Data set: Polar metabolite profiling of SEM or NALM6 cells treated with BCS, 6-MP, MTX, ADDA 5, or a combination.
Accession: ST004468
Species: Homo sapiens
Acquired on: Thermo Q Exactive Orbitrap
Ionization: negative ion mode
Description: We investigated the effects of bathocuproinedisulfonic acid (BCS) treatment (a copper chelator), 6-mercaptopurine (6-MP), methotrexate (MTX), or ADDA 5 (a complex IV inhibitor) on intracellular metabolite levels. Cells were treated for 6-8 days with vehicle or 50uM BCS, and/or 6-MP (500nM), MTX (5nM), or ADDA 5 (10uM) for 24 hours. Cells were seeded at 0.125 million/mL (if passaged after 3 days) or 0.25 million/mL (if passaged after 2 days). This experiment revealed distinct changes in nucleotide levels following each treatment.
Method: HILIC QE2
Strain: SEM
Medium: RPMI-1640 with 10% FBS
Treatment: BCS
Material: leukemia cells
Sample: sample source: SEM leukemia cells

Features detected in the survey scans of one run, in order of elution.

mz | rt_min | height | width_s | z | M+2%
109.042 | 0.08 | 2.1e6 | 8 | - | -
132.058 | 0.08 | 1.0e6 | 8 | 1 | 7
91.030 | 0.08 | 9.4e5 | 8 | - | -
120.058 | 0.08 | 7.1e5 | 8 | - | -
148.053 | 0.08 | 7.1e5 | 8 | 1 | -
130.042 | 0.08 | 6.9e5 | 8 | - | -
136.053 | 0.08 | 6.9e5 | 8 | 1 | -
124.053 | 0.08 | 6.8e5 | 6 | - | -
107.037 | 0.08 | 6.4e5 | 6 | - | -
163.064 | 0.08 | 6.1e5 | 6 | - | -
134.037 | 0.08 | 5.9e5 | 9 | - | -
122.037 | 0.08 | 5.7e5 | 8 | - | -
121.053 | 0.08 | 5.5e5 | 8 | - | -
145.053 | 0.08 | 5.1e5 | 8 | - | -
123.058 | 0.08 | 5.0e5 | 8 | - | -
133.053 | 0.08 | 4.5e5 | 8 | - | -
118.042 | 0.08 | 4.3e5 | 8 | 1 | -
95.025 | 0.08 | 4.3e5 | 8 | - | -
82.041 | 0.08 | 4.1e5 | 8 | - | -
131.038 | 0.08 | 3.9e5 | 8 | - | -
150.068 | 0.08 | 3.7e5 | 8 | - | -
171.069 | 0.08 | 3.6e5 | 6 | - | -
157.053 | 0.08 | 3.6e5 | 6 | - | -
82.030 | 0.08 | 3.3e5 | 8 | - | -
175.063 | 0.08 | 3.0e5 | 8 | - | -
162.068 | 0.08 | 2.9e5 | 8 | - | -
107.026 | 0.08 | 2.8e5 | 8 | - | -
147.069 | 0.08 | 2.8e5 | 8 | - | -
159.069 | 0.08 | 2.7e5 | 8 | - | -
105.047 | 0.08 | 2.6e5 | 6 | - | -
149.048 | 0.08 | 2.4e5 | 6 | - | -
116.027 | 0.08 | 2.3e5 | 9 | - | -
97.041 | 0.08 | 2.3e5 | 8 | - | -
177.079 | 0.08 | 2.2e5 | 6 | - | -
138.069 | 0.08 | 2.2e5 | 8 | - | -
160.053 | 0.08 | 2.1e5 | 8 | - | -
189.079 | 0.08 | 2.1e5 | 8 | - | -
144.058 | 0.08 | 2.1e5 | 8 | - | -
161.048 | 0.08 | 2.0e5 | 8 | - | -
111.058 | 0.08 | 2.0e5 | 8 | - | -
108.021 | 0.08 | 2.0e5 | 8 | - | -
186.079 | 0.08 | 1.9e5 | 8 | - | -
164.048 | 0.08 | 1.9e5 | 11 | - | -
187.063 | 0.08 | 1.8e5 | 8 | - | -
152.048 | 0.08 | 1.8e5 | 11 | - | -
146.037 | 0.08 | 1.7e5 | 9 | - | -
90.010 | 0.13 | 3.0e5 | 8 | - | -
80.965 | 0.23 | 2.2e6 | 12 | - | -
80.965 | 0.53 | 1.9e6 | 11 | - | -
80.965 | 0.63 | 2.1e6 | 8 | - | -
80.965 | 1.21 | 2.2e6 | 21 | - | -
80.965 | 1.39 | 2.0e6 | 8 | - | -
109.042 | 1.51 | 2.4e6 | 33 | 1 | -
148.053 | 1.51 | 1.1e6 | 22 | 1 | -
136.053 | 1.51 | 1.0e6 | 24 | 1 | -
91.030 | 1.51 | 9.1e5 | 39 | - | -
134.037 | 1.51 | 9.1e5 | 24 | 1 | -
107.037 | 1.51 | 9.1e5 | 14 | - | -
122.037 | 1.51 | 8.9e5 | 13 | - | -
121.053 | 1.51 | 8.1e5 | 15 | - | -
124.053 | 1.51 | 6.7e5 | 32 | - | -
95.025 | 1.51 | 6.5e5 | 23 | - | -
111.021 | 1.51 | 6.3e5 | 6 | - | -
82.041 | 1.51 | 6.1e5 | 21 | - | -
98.025 | 1.51 | 5.8e5 | 36 | - | -
125.037 | 1.51 | 5.6e5 | 6 | - | -
110.037 | 1.51 | 5.6e5 | 36 | - | -
121.042 | 1.51 | 5.0e5 | 30 | - | -
175.064 | 1.51 | 4.7e5 | 15 | - | -
150.068 | 1.51 | 4.5e5 | 30 | - | -
152.048 | 1.51 | 4.2e5 | 6 | - | -
99.020 | 1.51 | 4.1e5 | 37 | - | -
164.048 | 1.51 | 4.0e5 | 6 | - | -
123.021 | 1.51 | 3.7e5 | 12 | - | -
149.048 | 1.51 | 3.7e5 | 24 | - | -
97.041 | 1.51 | 3.5e5 | 19 | - | -
113.037 | 1.51 | 3.5e5 | 7 | - | -
138.032 | 1.51 | 3.4e5 | 6 | - | -
150.032 | 1.51 | 3.3e5 | 6 | - | -
107.026 | 1.51 | 3.3e5 | 33 | - | -
82.030 | 1.51 | 3.3e5 | 42 | - | -
179.058 | 1.51 | 3.2e5 | 6 | - | -
96.009 | 1.51 | 3.2e5 | 24 | - | -
159.069 | 1.51 | 3.2e5 | 32 | - | -
161.048 | 1.51 | 3.1e5 | 14 | - | -
108.021 | 1.51 | 3.1e5 | 23 | - | -
166.063 | 1.51 | 3.1e5 | 6 | - | -
187.063 | 1.51 | 3.0e5 | 12 | - | -
140.048 | 1.51 | 2.9e5 | 6 | - | -
191.058 | 1.51 | 2.9e5 | 6 | - | -
135.058 | 1.51 | 2.9e5 | 32 | - | -
114.021 | 1.51 | 2.8e5 | 21 | - | -
139.053 | 1.51 | 2.7e5 | 6 | - | -
138.069 | 1.51 | 2.7e5 | 33 | - | -
189.079 | 1.51 | 2.7e5 | 30 | - | -
105.047 | 1.51 | 2.6e5 | 36 | - | -
178.063 | 1.51 | 2.6e5 | 6 | - | -
151.052 | 1.51 | 2.5e5 | 18 | - | -
126.032 | 1.51 | 2.5e5 | 6 | - | -
135.021 | 1.51 | 2.4e5 | 6 | - | -
